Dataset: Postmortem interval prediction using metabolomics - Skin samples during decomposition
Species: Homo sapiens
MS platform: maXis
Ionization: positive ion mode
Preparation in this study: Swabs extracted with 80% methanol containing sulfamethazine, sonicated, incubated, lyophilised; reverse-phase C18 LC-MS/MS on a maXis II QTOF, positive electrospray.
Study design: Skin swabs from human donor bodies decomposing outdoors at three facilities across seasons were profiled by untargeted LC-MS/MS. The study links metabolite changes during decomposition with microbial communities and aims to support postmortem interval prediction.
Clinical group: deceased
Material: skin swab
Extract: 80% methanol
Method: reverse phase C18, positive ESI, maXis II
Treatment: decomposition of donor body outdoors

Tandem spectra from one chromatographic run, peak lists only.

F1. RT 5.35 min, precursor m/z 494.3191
ProductMz	Rel. Int.
492.3163	15.5
335.2209	32.3
273.1669	9.9
249.1064	15.2
209.1180	9.9
184.0725	100.0
173.1079	12.1
135.0784	11.4
121.1038	11.4
99.0494	9.9

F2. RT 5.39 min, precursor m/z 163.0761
ProductMz	Rel. Int.
163.0749	100.0
105.0335	93.5

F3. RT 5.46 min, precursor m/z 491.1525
ProductMz	Rel. Int.
476.1049	6.1
475.1059	27.1
389.0878	5.1
335.0973	9.3
334.0945	100.0
267.0540	4.8
179.0014	4.4
160.9919	6.0
149.0578	19.9
105.0338	18.0

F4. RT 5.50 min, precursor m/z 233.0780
ProductMz	Rel. Int.
233.0757	100.0
217.2034	4.1
174.1163	3.7
173.1499	5.3
149.1371	5.2
123.1163	3.5
105.0320	4.0
105.0113	3.8

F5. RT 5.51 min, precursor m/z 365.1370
ProductMz	Rel. Int.
363.1123	54.4
345.2474	57.6
274.9681	59.2
266.2018	56.8
249.1715	60.8
237.2162	52.8
175.0852	55.2
163.0809	72.0
149.0529	100.0
125.0592	53.6

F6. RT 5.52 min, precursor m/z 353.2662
ProductMz	Rel. Int.
353.2633	69.3
351.2061	15.4
279.2286	9.8
262.2253	34.6
261.2223	100.0
243.2052	24.0
173.1349	12.0
149.1293	12.1
137.1310	12.7
109.1043	10.5

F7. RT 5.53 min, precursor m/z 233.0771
ProductMz	Rel. Int.
233.0780	100.0
217.1956	7.8
191.1812	3.8
175.1473	3.1
173.1328	4.0
155.1051	3.0
133.1011	3.1
108.0555	2.9
105.0346	3.6
90.1044	4.2

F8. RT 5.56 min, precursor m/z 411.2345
ProductMz	Rel. Int.
409.2320	46.3
409.1450	42.1
395.2743	100.0
313.2162	50.6
236.2116	43.9
205.1379	39.6
183.0411	37.8
177.1638	45.7
121.0720	47.6
105.0360	45.1

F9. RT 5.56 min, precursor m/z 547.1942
ProductMz	Rel. Int.
545.3637	7.3
545.3021	59.5
545.1748	9.9
545.1331	6.2
338.1043	21.9
337.2376	6.0
337.1018	100.0
234.0657	5.7
233.0805	20.6
233.0399	6.7

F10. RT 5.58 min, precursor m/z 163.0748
ProductMz	Rel. Int.
163.0732	100.0
145.0414	15.1
121.0293	6.8
105.0423	13.3
105.0279	5.7

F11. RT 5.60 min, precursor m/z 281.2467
ProductMz	Rel. Int.
263.2369	89.9
263.1567	69.7
245.2274	79.1
221.2177	77.7
167.1454	74.1
155.1388	69.7
151.1412	63.3
139.1459	69.7
119.0817	100.0
93.0671	72.7

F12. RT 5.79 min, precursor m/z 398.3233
ProductMz	Rel. Int.
398.3221	100.0
363.2211	2.0
340.1969	1.9
339.2596	2.4
339.2368	3.5
245.0778	3.2
237.2101	1.9
144.0953	2.8
110.0599	2.0
85.0302	4.9

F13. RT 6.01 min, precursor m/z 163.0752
ProductMz	Rel. Int.
163.0749	100.0
105.0354	23.4

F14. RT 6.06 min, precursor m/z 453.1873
ProductMz	Rel. Int.
453.1835	100.0
435.2983	22.5
297.2318	11.7
249.2178	10.8
249.1472	14.2
247.1392	12.3
179.1405	13.0
167.0916	13.2
111.1248	16.5
97.1057	20.2

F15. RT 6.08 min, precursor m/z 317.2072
ProductMz	Rel. Int.
317.2047	100.0
315.1831	7.2
263.2392	3.9
167.0764	4.2
165.1305	4.3
150.0645	26.3
149.0574	57.6
149.0149	5.3
129.0707	3.5
105.0322	4.6

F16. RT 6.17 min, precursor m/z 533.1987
ProductMz	Rel. Int.
521.1443	8.9
504.1395	6.3
503.1339	17.3
399.1077	13.3
363.1274	13.6
362.1261	100.0
301.1031	4.1
163.0750	23.5
160.9908	4.5
105.0337	13.9

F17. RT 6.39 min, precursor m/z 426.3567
ProductMz	Rel. Int.
426.3566	100.0
424.2146	5.0
407.3435	3.5
326.1720	3.5
279.2232	3.6
266.2551	3.7
146.0800	3.6
112.0767	5.5
97.1006	3.7
85.0285	8.0

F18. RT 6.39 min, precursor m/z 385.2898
ProductMz	Rel. Int.
385.2871	100.0
383.2443	14.9
259.1825	11.1
253.0849	9.4
240.1522	8.7
205.0712	9.9
195.1442	8.7
195.1228	10.7
183.1482	10.8
148.0563	18.9

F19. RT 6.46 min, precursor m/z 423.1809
ProductMz	Rel. Int.
423.1769	100.0
421.3066	6.9
421.2126	10.8
301.1305	19.0
279.2360	10.9
277.0883	7.8
209.1626	7.5
200.9519	6.5
136.0808	6.9
112.0782	10.6

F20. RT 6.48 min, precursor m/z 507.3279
ProductMz	Rel. Int.
507.3311	100.0
491.3322	6.3
327.2102	6.5
279.2232	5.6
221.1520	6.5
177.1142	12.1
133.0874	18.9
111.1231	5.7
90.0665	5.6
89.0566	5.2

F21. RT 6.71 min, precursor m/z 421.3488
ProductMz	Rel. Int.
421.3472	96.6
315.2911	6.1
240.1483	14.1
239.1462	100.0
195.1219	7.4
183.2086	11.1
177.1142	25.7
133.0860	47.0
127.1514	6.7
89.0598	17.4

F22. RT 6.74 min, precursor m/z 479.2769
ProductMz	Rel. Int.
479.2723	37.2
465.3762	100.0
423.2169	16.6
405.2109	26.4
349.1399	18.2
283.1693	21.2
275.0743	15.9
237.0156	21.8
219.0056	61.8
177.1104	30.5

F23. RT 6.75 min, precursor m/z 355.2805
ProductMz	Rel. Int.
355.2814	100.0
353.2596	1.8
337.2917	1.6
331.3034	1.9
313.2964	2.2
301.1931	1.6
251.8083	1.6
177.0952	1.7
161.1337	2.1
129.0734	1.6

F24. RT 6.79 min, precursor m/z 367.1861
ProductMz	Rel. Int.
365.3140	18.6
365.1342	100.0
353.2129	12.6
311.1130	26.0
237.0499	14.3
237.0321	12.8
236.9991	20.1
213.1517	12.5
180.9882	92.2
112.0749	13.2

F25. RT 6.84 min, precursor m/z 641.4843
ProductMz	Rel. Int.
459.2849	62.9
337.0952	53.0
326.2003	27.0
325.2015	82.3
325.1761	39.2
295.2234	32.5
183.2085	36.9
177.1106	100.0
133.0878	74.7
89.0616	44.2

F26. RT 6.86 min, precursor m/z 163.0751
ProductMz	Rel. Int.
163.0747	100.0
105.0347	55.6

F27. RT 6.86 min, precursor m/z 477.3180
ProductMz	Rel. Int.
477.3173	100.0
475.3138	14.5
461.3251	19.0
336.2139	19.8
335.2128	79.5
317.2034	30.4
247.1275	70.2
183.0983	21.0
167.0687	14.5
163.0689	9.2

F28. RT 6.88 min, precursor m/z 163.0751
ProductMz	Rel. Int.
105.0327	100.0

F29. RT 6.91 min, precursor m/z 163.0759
ProductMz	Rel. Int.
163.0757	100.0
105.0279	42.8

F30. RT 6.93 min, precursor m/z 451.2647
ProductMz	Rel. Int.
451.2666	100.0
449.4204	4.5
449.3289	3.6
449.2699	4.8
435.3629	4.1
377.3158	4.4
281.2463	3.3
239.1528	3.5
209.1232	3.6
126.1294	3.3

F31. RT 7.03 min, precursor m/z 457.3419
ProductMz	Rel. Int.
457.3473	100.0
455.3528	6.9
455.2559	3.4
454.3999	2.9
419.2910	2.2
306.1958	2.2
260.2123	2.7
254.1436	2.2
111.0828	3.7
84.0444	2.5

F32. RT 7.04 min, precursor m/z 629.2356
ProductMz	Rel. Int.
629.2282	100.0
611.4713	2.6
508.1737	2.4
507.1953	9.6
409.1266	17.6
337.1085	5.5
325.1906	7.2
296.2295	3.1
295.2260	3.1
261.1070	18.9

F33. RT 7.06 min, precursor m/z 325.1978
ProductMz	Rel. Int.
325.1971	100.0
307.2896	1.8
307.2586	4.0
307.1931	1.9
269.1311	1.9
233.0721	1.8
223.2030	1.9
215.1819	1.9
211.1645	2.2
179.1277	1.9

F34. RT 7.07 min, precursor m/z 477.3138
ProductMz	Rel. Int.
477.3134	100.0
475.3882	11.7
336.1864	7.6
335.2196	90.7
319.2238	9.0
318.2191	15.4
249.1493	17.1
247.1306	52.5
183.0993	38.0
165.0896	8.3

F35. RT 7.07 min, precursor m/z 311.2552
ProductMz	Rel. Int.
311.2526	100.0
309.2535	12.8
278.2091	11.6
277.2105	23.6
273.1159	12.4
254.1429	9.8
191.1648	9.2
161.1308	12.7
153.1331	10.6
119.0871	8.5

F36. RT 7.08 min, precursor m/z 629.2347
ProductMz	Rel. Int.
629.2315	100.0
627.3958	11.1
409.1293	16.0
325.2007	37.9
325.1611	15.5
296.2248	12.9
295.2248	12.9
278.2113	12.3
277.2129	12.1
261.1085	16.3

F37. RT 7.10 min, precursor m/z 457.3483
ProductMz	Rel. Int.
457.3508	100.0
455.3541	6.1
455.3159	8.6
441.3719	6.4
441.3033	5.7
263.2496	4.4
223.0593	5.6
181.1219	4.6
112.0442	4.8
93.0669	7.4

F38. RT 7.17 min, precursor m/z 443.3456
ProductMz	Rel. Int.
441.3433	100.0
441.2810	65.1
427.3534	59.9
423.3733	84.9
423.3434	61.2
415.3310	61.8
409.3502	65.8
343.2572	59.9
315.0988	100.0
148.0561	70.4

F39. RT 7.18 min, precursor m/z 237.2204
ProductMz	Rel. Int.
237.2183	100.0
219.2046	28.1
163.1334	14.9
163.0744	87.9
137.1254	12.1
107.0878	15.8
105.0308	17.0
97.0989	17.0
95.0891	15.8
93.0651	16.3

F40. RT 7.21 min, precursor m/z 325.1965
ProductMz	Rel. Int.
325.1956	100.0
305.2178	2.7
295.1982	3.0
291.2779	3.7
281.2475	3.8
265.2362	3.5
193.1424	2.7
169.0639	3.2
110.0959	2.7
95.0845	3.4

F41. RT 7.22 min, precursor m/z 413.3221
ProductMz	Rel. Int.
413.3183	100.0
411.3174	19.1
281.2406	17.9
277.2095	26.5
240.1926	14.3
189.1153	32.3
177.1308	20.7
173.1210	15.4
155.1071	20.1
125.0968	13.9

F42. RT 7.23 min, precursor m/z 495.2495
ProductMz	Rel. Int.
495.2539	100.0
493.3338	11.1
493.2408	3.7
479.3946	4.2
440.2035	4.4
439.1947	19.3
383.1346	15.1
327.0617	5.8
211.0964	4.5
198.1174	3.2

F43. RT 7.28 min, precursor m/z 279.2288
ProductMz	Rel. Int.
279.2263	100.0
263.2360	33.9
189.1566	14.5
183.1470	16.0
181.1231	14.3
151.1469	15.1
135.0725	15.1
123.0803	14.9
113.0941	14.3
109.1049	17.7

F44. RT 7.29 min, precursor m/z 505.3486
ProductMz	Rel. Int.
505.3491	100.0
503.3801	7.2
503.2879	6.8
485.3404	9.2
393.2491	6.1
381.7080	6.2
336.1379	7.5
295.2190	6.4
279.2336	11.1
211.1068	6.3

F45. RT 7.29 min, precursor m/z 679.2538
ProductMz	Rel. Int.
677.4601	19.4
677.3105	7.1
514.4065	15.7
366.1385	19.4
365.1347	100.0
338.1073	5.6
337.1036	45.6
337.0620	6.6
217.1099	4.9
95.0889	5.9

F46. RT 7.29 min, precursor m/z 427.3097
ProductMz	Rel. Int.
427.3077	100.0
411.3554	14.8
410.3286	13.0
381.3063	25.3
296.2175	17.2
193.1269	14.8
186.1333	13.4
167.1400	15.7
166.0870	35.6
115.0414	13.0

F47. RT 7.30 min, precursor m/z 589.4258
ProductMz	Rel. Int.
589.4229	100.0
587.4046	7.8
587.2897	18.2
587.2186	7.3
395.2011	5.6
317.1750	8.0
295.2128	7.7
279.2358	6.5
277.2106	8.2
177.0994	7.7

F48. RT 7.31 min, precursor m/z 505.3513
ProductMz	Rel. Int.
505.3477	100.0
503.4637	12.5
503.3627	29.2
503.3181	14.4
502.3770	14.2
499.3739	11.1
332.2502	9.1
279.2236	15.7
278.1121	7.6
226.1455	9.6

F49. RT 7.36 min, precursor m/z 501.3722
ProductMz	Rel. Int.
501.3755	100.0
499.2835	6.9
481.3524	9.9
371.2464	5.0
311.2551	9.0
255.1824	5.8
248.1500	4.7
245.1076	6.1
227.1232	13.1
95.0873	7.5

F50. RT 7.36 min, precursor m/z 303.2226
ProductMz	Rel. Int.
301.1385	42.5
263.0132	25.5
223.1312	43.4
221.1526	36.8
209.0107	31.1
201.1535	100.0
195.1095	51.0
145.0912	57.5
143.1087	46.2
89.0227	79.3

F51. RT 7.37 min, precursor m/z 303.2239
ProductMz	Rel. Int.
301.2155	27.7
292.0667	28.3
259.0981	44.0
201.1484	27.7
180.0819	45.2
151.1469	28.9
146.1082	34.9
145.0855	100.0
123.1162	30.7
121.1028	26.5

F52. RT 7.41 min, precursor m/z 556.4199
ProductMz	Rel. Int.
554.4421	11.3
277.2222	19.7
260.2249	13.2
240.1485	42.3
240.1093	15.6
227.1623	100.0
227.1336	26.3
209.1582	15.0
141.1328	11.9
133.0995	13.6

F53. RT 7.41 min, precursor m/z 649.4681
ProductMz	Rel. Int.
647.4594	32.1
646.4240	16.2
351.2037	15.7
337.1063	100.0
281.1353	21.2
279.2244	10.6
251.1245	34.8
234.1214	12.4
221.1146	16.3
207.1003	48.2

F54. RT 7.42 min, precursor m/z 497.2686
ProductMz	Rel. Int.
497.2691	100.0
495.2724	8.4
481.3542	10.4
441.2068	18.7
295.2270	19.0
295.2074	9.6
277.2189	14.2
245.1308	8.8
189.1149	10.2
183.1767	8.3

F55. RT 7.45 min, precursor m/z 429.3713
ProductMz	Rel. Int.
427.3687	41.3
427.3047	100.0
414.3331	38.3
413.3451	54.5
412.3670	37.9
411.3613	93.6
395.3286	43.8
357.3137	34.5
271.0560	36.2
95.0849	55.3

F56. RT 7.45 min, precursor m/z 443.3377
ProductMz	Rel. Int.
443.3394	100.0
441.3257	44.1
441.2943	45.7
426.3326	35.1
426.3047	19.9
423.3211	18.9
326.2457	18.3
242.1890	19.3
173.1272	19.6
127.0715	22.4

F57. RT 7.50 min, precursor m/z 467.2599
ProductMz	Rel. Int.
467.2623	100.0
465.3410	24.0
459.3027	24.0
295.2364	29.1
215.1511	22.5
200.1086	20.8
196.1331	21.4
165.0897	24.6
155.1065	31.2
154.1226	54.0

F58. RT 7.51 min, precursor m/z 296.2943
ProductMz	Rel. Int.
296.2977	100.0
279.2313	12.7
277.2164	31.5
199.1502	17.8
189.1177	17.4
167.1029	16.4
135.1025	12.7
128.1232	12.6
125.0970	17.8
98.0835	12.7

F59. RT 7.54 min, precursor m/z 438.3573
ProductMz	Rel. Int.
438.3589	100.0
436.3826	27.2
423.3323	19.2
392.3452	17.5
293.2163	22.8
279.2240	46.0
205.1986	24.6
205.1662	20.1
201.1654	25.1
95.0900	20.1

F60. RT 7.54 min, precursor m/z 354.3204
ProductMz	Rel. Int.
354.3163	100.0
335.2155	27.9
331.3055	65.9
296.2693	24.0
280.2762	24.8
253.1578	22.9
197.1479	37.6
170.0762	26.4
95.0165	40.7
93.0637	23.6

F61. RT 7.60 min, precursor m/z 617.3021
ProductMz	Rel. Int.
617.3065	100.0
561.2383	3.7
389.1661	7.8
333.1105	3.1
315.0938	12.8
275.0251	3.9
269.1284	8.2
259.0346	7.9
179.0629	5.0
167.0654	2.6

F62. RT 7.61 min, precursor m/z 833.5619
ProductMz	Rel. Int.
833.5593	100.0
831.5843	12.0
831.5430	9.8
521.3349	8.2
508.3684	8.5
490.3800	8.1
437.3085	7.6
327.1964	9.2
287.2351	8.7
279.2303	9.1

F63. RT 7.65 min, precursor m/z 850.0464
ProductMz	Rel. Int.
848.5156	20.6
847.5621	46.0
809.0164	35.8
808.9557	21.0
807.9982	100.0
807.9486	41.4
563.9597	23.0
551.3018	23.0
551.2596	19.9
337.0768	22.8

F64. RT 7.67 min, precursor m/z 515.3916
ProductMz	Rel. Int.
515.3864	100.0
513.3573	7.3
513.2964	5.5
497.3793	5.5
496.4390	6.6
495.3592	6.5
482.3546	5.6
339.2855	8.5
231.1196	10.6
213.1129	14.6

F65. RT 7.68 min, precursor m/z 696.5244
ProductMz	Rel. Int.
696.5290	57.8
694.4437	20.8
355.2708	23.4
338.2782	19.4
310.2860	35.0
309.2713	100.0
253.1039	21.4
219.1828	20.5
206.1935	24.6
117.0906	18.8

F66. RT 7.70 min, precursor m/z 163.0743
ProductMz	Rel. Int.
163.0766	100.0
105.0265	38.7

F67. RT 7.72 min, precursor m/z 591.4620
ProductMz	Rel. Int.
591.4706	31.0
589.4561	16.8
310.2819	14.0
309.2804	100.0
299.2271	15.1
295.2301	38.5
279.2285	57.3
277.2089	18.1
259.2053	13.9
233.1661	14.0

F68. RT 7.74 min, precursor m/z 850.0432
ProductMz	Rel. Int.
850.0414	46.8
810.0068	5.6
808.9897	22.4
808.0031	100.0
807.8024	4.9
675.9775	14.5
655.9785	5.3
563.9696	5.8
543.9453	7.8
246.9174	4.7

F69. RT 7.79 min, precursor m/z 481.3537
ProductMz	Rel. Int.
481.3470	100.0
479.3586	21.7
479.2942	23.8
478.3296	18.6
310.3039	16.2
189.1071	19.2
168.1412	33.8
125.0968	20.7
109.0974	24.7
97.0991	18.1

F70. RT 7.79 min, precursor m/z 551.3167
ProductMz	Rel. Int.
551.3214	100.0
549.4156	9.6
549.3793	13.1
495.2617	8.0
486.3722	5.1
451.2575	5.9
249.0864	4.8
161.1214	5.1
158.0719	4.3
105.0298	4.2

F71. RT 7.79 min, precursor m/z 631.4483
ProductMz	Rel. Int.
631.4396	100.0
629.4547	37.4
629.4271	43.7
629.4045	41.9
545.3781	28.1
335.2237	45.9
277.1798	32.9
251.1187	44.9
233.1723	32.5
175.1366	36.2

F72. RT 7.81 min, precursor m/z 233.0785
ProductMz	Rel. Int.
233.2250	7.9
233.0778	100.0
232.9757	11.2
232.1582	11.4

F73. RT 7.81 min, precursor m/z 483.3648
ProductMz	Rel. Int.
483.3665	100.0
481.3584	16.7
481.3105	14.1
367.2987	13.4
366.3029	11.8
213.1500	10.3
189.1252	9.6
168.1330	13.1
125.0938	11.8
97.1038	10.5

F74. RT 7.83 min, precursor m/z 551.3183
ProductMz	Rel. Int.
551.3131	100.0
549.4641	7.9
549.3691	34.3
549.2982	10.2
451.2581	5.7
449.2627	7.8
259.1534	5.4
249.1481	5.7
207.1381	5.3
113.0991	5.5

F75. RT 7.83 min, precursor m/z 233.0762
ProductMz	Rel. Int.
233.0784	100.0
191.1272	4.6
163.0010	7.2

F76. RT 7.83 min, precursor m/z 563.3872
ProductMz	Rel. Int.
563.3903	100.0
561.3465	21.2
298.1386	60.6
283.2667	28.4
267.1602	59.5
265.2487	23.1
251.1220	26.2
207.1342	81.7
207.1010	69.1
185.1569	20.7

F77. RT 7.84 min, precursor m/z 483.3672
ProductMz	Rel. Int.
481.3510	100.0
465.2595	25.6
463.3626	22.1
381.3153	20.2
324.2235	23.0
265.2601	22.1
259.2007	21.1
207.1020	44.5
189.1118	36.3
163.0805	29.3

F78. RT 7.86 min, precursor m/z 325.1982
ProductMz	Rel. Int.
325.1943	100.0
309.3294	5.4
283.2546	7.1
265.2475	13.1
209.1413	6.0
125.0924	10.1
121.0987	5.2
121.0847	4.8
112.0760	6.0
95.0855	4.9

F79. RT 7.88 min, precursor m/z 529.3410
ProductMz	Rel. Int.
510.3848	49.8
509.3617	84.7
340.2733	23.1
339.2774	55.4
325.1235	28.5
245.1403	84.1
228.1382	36.8
227.1310	100.0
189.1115	66.7
171.1060	19.9

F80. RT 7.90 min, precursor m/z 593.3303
ProductMz	Rel. Int.
593.3285	100.0
591.4422	4.6
591.3285	7.1
590.3903	7.0
537.2482	12.0
463.2045	5.6
293.2010	5.7
279.2256	6.8
245.2209	5.7
201.0660	5.2

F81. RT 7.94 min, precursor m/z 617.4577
ProductMz	Rel. Int.
617.4520	100.0
615.4564	26.8
615.4096	90.5
614.4378	47.8
337.0894	23.7
291.1974	27.8
283.1766	26.1
277.2065	32.9
189.1006	27.1
165.0844	31.5

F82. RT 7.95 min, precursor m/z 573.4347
ProductMz	Rel. Int.
573.4288	100.0
571.3828	9.3
555.4477	11.3
424.3174	11.2
423.2978	15.5
412.3634	7.3
379.2690	7.8
377.3021	9.9
337.1044	7.5
279.2261	9.8

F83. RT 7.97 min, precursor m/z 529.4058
ProductMz	Rel. Int.
529.4065	100.0
527.3964	7.1
526.3994	8.5
329.2403	8.0
293.2184	4.5
252.2160	5.2
251.0532	4.4
241.1904	6.0
223.0264	4.4
175.1107	4.9

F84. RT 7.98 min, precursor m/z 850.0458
ProductMz	Rel. Int.
850.0493	61.5
847.5725	25.0
809.0198	17.6
808.9119	14.5
807.9965	100.0
807.9506	74.8
522.2967	15.4
431.9359	14.6
329.9824	15.0
149.1022	19.7

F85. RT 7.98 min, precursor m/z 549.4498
ProductMz	Rel. Int.
547.3508	39.6
547.2975	27.6
531.4321	28.5
296.2273	30.2
295.2257	63.5
277.2185	100.0
237.2323	28.5
237.2065	30.2
195.1401	35.0
161.0966	28.8

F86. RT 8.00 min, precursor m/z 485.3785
ProductMz	Rel. Int.
485.3803	100.0
483.3625	6.3
482.3461	3.7
449.3715	3.6
351.2625	3.8
241.2054	4.3
217.1021	4.2
170.1569	4.9
139.1069	4.1
95.0811	4.8

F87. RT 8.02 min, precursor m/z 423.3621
ProductMz	Rel. Int.
421.3493	67.1
232.2203	43.8
225.1322	60.3
191.1672	67.8
180.9859	100.0
180.9695	69.9
163.1379	74.6
139.1077	54.1
125.0528	45.9
97.1000	45.2

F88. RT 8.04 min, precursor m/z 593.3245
ProductMz	Rel. Int.
593.3248	100.0
591.4188	14.2
590.3631	18.6
537.2701	22.2
537.2215	15.1
439.3248	10.3
425.1367	16.3
279.2297	12.8
257.0316	11.2
139.1131	11.1

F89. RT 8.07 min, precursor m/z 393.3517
ProductMz	Rel. Int.
201.1673	80.6
197.1475	67.0
197.1264	72.8
187.1521	100.0
159.1127	78.7
157.1081	81.6
151.1514	74.8
145.0930	78.7
139.1497	75.7
123.1148	72.8

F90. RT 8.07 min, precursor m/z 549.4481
ProductMz	Rel. Int.
377.3344	68.4
295.2263	100.0
277.2168	83.0
251.2041	32.4
251.1632	47.8
237.2159	49.8
189.1117	87.5
179.1395	50.2
173.1284	45.8
161.1385	36.8

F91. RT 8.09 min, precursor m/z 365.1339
ProductMz	Rel. Int.
365.1362	100.0
301.2815	11.8
277.2170	32.4
241.1687	9.6
191.1826	10.6
187.1422	10.0
173.1096	9.3
159.1049	10.2
100.1135	10.6
97.0668	9.2

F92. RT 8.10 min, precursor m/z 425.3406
ProductMz	Rel. Int.
425.3425	100.0
423.2931	35.5
309.1830	26.6
270.2310	26.2
197.1436	23.8
180.9855	32.4
180.9588	23.8
179.1509	32.4
152.9920	24.6
109.0991	25.8

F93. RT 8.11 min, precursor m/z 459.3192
ProductMz	Rel. Int.
459.3194	100.0
457.3793	9.2
457.3127	7.3
441.3682	5.4
439.3446	4.8
249.1921	5.2
189.1646	5.5
185.1036	5.3
109.1021	8.1
105.0721	6.4

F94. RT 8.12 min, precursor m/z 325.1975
ProductMz	Rel. Int.
325.1968	100.0
323.2729	7.0
307.2861	4.4
306.1498	6.5
291.1848	6.2
283.2681	4.9
283.1948	5.1
279.1722	6.8
199.2033	7.2
199.1594	4.1

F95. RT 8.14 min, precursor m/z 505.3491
ProductMz	Rel. Int.
505.3513	100.0
464.3584	6.5
378.3321	7.5
289.1199	5.1
279.2343	5.4
246.1959	5.8
226.2174	6.0
223.1628	6.4
216.1099	5.2
205.1148	7.5

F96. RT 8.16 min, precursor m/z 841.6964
ProductMz	Rel. Int.
839.5770	30.0
699.9738	11.5
528.3651	13.3
489.2483	12.8
442.3715	26.8
441.3750	100.0
402.3530	31.6
401.3401	73.3
401.2827	13.5
236.1565	11.4

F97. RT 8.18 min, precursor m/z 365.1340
ProductMz	Rel. Int.
365.1289	100.0
294.2931	5.8
261.2477	10.1
252.1591	5.7
202.1261	6.4
175.1483	6.0
166.1335	6.1
133.1001	8.0
117.0901	8.2
99.0377	7.3

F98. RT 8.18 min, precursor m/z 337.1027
ProductMz	Rel. Int.
337.1004	100.0
332.9975	2.4
307.2451	6.7
226.2242	6.3
205.1987	7.9
197.1143	7.2
193.1007	5.5
176.1030	4.9
125.1390	7.2

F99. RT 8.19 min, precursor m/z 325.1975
ProductMz	Rel. Int.
325.1984	100.0
308.3036	9.6
303.2892	17.1
285.2787	42.7
267.2682	12.2
267.1086	10.0
256.2636	16.9
169.0975	11.7
111.0863	10.7
103.0791	10.2

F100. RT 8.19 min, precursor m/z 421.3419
ProductMz	Rel. Int.
421.3478	100.0
419.3909	19.0
403.3320	19.3
329.0455	17.0
242.1918	19.0
198.9944	30.7
191.1096	27.8
165.1757	20.2
150.0955	22.2
111.1151	19.0

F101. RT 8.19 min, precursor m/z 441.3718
ProductMz	Rel. Int.
441.3670	100.0
298.2209	14.9
287.2126	13.4
273.1781	14.4
222.1915	13.6
199.1449	13.6
191.1664	16.4
189.1637	14.1
140.1600	18.4
95.0866	16.6

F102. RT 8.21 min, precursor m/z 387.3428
ProductMz	Rel. Int.
387.3462	100.0
385.3429	16.0
385.3062	23.1
367.2860	14.9
340.2555	16.2
167.0195	17.6
137.0327	18.9
135.0968	17.6
122.0892	38.6
105.0629	26.3

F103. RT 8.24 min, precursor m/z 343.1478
ProductMz	Rel. Int.
341.2908	11.4
327.1551	10.3
305.1960	8.8
295.2182	9.4
242.0116	12.8
211.0769	14.8
165.1176	9.7
163.0754	100.0
107.0885	21.9

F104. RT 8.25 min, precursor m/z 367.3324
ProductMz	Rel. Int.
367.3339	100.0
365.2858	9.3
365.1282	34.4
279.2329	13.0
247.2402	8.4
159.1136	14.8
133.0993	7.0
119.0879	8.8
111.1170	8.2
95.0857	6.5

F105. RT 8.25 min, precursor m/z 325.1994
ProductMz	Rel. Int.
243.1687	69.0
239.1487	82.8
233.0939	79.3
230.9205	37.9
229.9122	81.0
207.1385	75.9
163.1469	100.0

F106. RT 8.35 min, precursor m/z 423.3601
ProductMz	Rel. Int.
423.3550	100.0
421.3527	22.4
257.2239	20.0
241.1940	22.4
217.1934	22.8
215.1763	25.2
207.1765	22.4
205.1503	22.8
180.9729	29.9
95.0897	36.6

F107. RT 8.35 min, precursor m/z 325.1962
ProductMz	Rel. Int.
325.1960	100.0
323.1683	5.5
307.3065	7.9
307.1940	8.5
305.0773	4.2
284.2741	9.9
265.2543	5.8
212.1390	9.2
119.0853	8.6
109.1034	12.9

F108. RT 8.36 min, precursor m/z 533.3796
ProductMz	Rel. Int.
533.3779	100.0
531.3508	17.1
472.3978	15.7
379.2595	17.6
307.1239	14.5
301.2602	15.2
279.2353	20.9
277.2344	17.4
168.1137	20.9
99.0792	14.1

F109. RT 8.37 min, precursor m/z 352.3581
ProductMz	Rel. Int.
352.3534	100.0
331.3003	8.2
313.3209	12.7
312.3202	16.2
189.1674	9.9
184.1636	5.9
167.1427	4.2
127.1184	7.1
97.0839	13.2

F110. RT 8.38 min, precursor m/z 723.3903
ProductMz	Rel. Int.
723.3947	100.0
721.4920	13.5
720.5656	13.2
668.3260	11.5
667.3344	16.9
611.2488	11.6
555.1878	11.0
303.2758	9.7
109.1051	10.9
97.0681	10.1

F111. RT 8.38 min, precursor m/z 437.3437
ProductMz	Rel. Int.
437.3483	100.0
422.3562	53.6
421.3419	62.2
418.2959	45.7
303.2355	54.3
292.3019	47.2
261.2075	42.5
241.1929	51.2
232.1945	51.2
145.1010	42.5

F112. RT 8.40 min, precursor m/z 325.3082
ProductMz	Rel. Int.
307.3007	42.2
307.2666	100.0
286.2500	76.5
283.2670	39.2
237.2298	49.0
225.1564	56.9
205.1918	66.7
197.2255	35.3
164.1594	64.7
157.1361	73.5

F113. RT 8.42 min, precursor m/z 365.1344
ProductMz	Rel. Int.
365.1317	100.0
363.2582	5.1
345.3258	5.3
334.3134	5.3
275.2039	5.2
252.2395	6.4
241.1748	5.2
165.1584	6.3
137.1382	7.1
97.1045	10.1

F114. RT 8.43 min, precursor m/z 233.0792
ProductMz	Rel. Int.
233.0762	100.0
233.0379	22.9
233.0085	13.8
232.2151	2.9

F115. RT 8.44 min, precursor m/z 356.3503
ProductMz	Rel. Int.
356.3457	100.0
354.3650	9.1
338.3312	14.5
331.3340	10.7
321.3275	15.5
277.2826	14.8
255.9596	12.3
254.1107	9.5
149.1357	12.6
86.0617	17.7

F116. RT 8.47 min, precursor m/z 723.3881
ProductMz	Rel. Int.
723.3921	100.0
721.5310	3.5
721.3041	2.9
667.3367	9.9
612.2819	4.2
611.2623	6.7
555.2035	5.2
521.2627	3.0
499.1456	4.7
465.2131	4.7

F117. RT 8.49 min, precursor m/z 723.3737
ProductMz	Rel. Int.
723.3843	100.0
721.4199	25.1
720.4513	16.2
719.4926	11.7
667.3184	14.0
611.2686	13.8
521.2831	11.9
421.1974	17.8
311.2487	12.1
118.0855	11.9

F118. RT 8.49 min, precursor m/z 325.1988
ProductMz	Rel. Int.
325.1959	100.0
259.8921	6.8
125.1080	6.6
